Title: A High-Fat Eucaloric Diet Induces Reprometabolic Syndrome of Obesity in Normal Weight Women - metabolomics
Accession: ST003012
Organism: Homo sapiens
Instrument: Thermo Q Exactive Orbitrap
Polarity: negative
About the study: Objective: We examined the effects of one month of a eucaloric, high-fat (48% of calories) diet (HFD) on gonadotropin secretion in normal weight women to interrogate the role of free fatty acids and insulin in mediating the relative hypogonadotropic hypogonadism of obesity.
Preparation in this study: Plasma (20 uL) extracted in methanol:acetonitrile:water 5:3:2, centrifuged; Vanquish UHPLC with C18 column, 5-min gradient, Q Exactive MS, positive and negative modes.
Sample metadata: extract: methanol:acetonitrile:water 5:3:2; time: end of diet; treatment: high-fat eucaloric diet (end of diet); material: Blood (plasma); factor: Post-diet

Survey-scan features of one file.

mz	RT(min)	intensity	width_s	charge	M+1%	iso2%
524.148	2.03	1.3e5	5	1	34	-
507.158	2.03	1.0e5	5	-	-	-
604.363	2.03	4.2e4	6	-	-	-
97.028	2.03	3.8e4	3	-	-	-
528.310	2.03	2.0e5	10	1	36	-
297.047	2.03	1.6e5	3	-	-	-
160.935	2.03	9.7e4	9	-	-	-
417.232	2.03	9.5e4	10	-	-	-
215.010	2.03	8.5e4	27	-	-	-
680.379	2.03	8.1e4	10	-	-	-
694.395	2.03	7.3e4	17	-	-	-
281.140	2.03	6.9e4	9	-	-	-
145.923	2.03	6.0e4	12	-	-	-
315.058	2.03	5.7e4	2	-	-	-
355.250	2.03	4.9e4	6	-	-	-
371.226	2.03	4.5e4	12	-	-	-
125.096	2.03	4.5e4	2	-	-	-
552.274	2.03	4.4e4	7	-	-	-
98.938	2.03	3.7e4	5	-	-	-
159.938	2.03	3.3e4	4	-	-	-
343.213	2.04	1.4e5	3	-	-	-
101.932	2.04	8.4e4	11	-	-	-
521.119	2.04	6.8e4	6	-	-	-
311.118	2.04	6.7e4	6	-	-	-
373.242	2.04	5.6e4	9	-	-	-
257.133	2.04	5.0e4	7	-	-	-
599.321	2.04	4.2e4	4	-	-	-
113.059	2.04	3.4e4	2	-	-	-
153.091	2.05	1.5e5	4	-	-	-
579.089	2.05	4.8e4	5	-	-	-
594.378	2.05	4.3e4	10	-	-	-
215.051	2.05	1.7e5	2	-	-	-
506.326	2.05	1.4e5	14	-	-	-
167.107	2.05	1.3e5	8	-	-	-
722.486	2.05	8.8e4	16	-	-	-
248.961	2.05	8.6e4	14	-	-	-
720.410	2.05	7.6e4	14	-	-	-
268.192	2.05	6.5e4	5	-	-	-
502.112	2.05	5.1e4	7	-	-	-
181.123	2.05	4.6e4	3	-	-	-
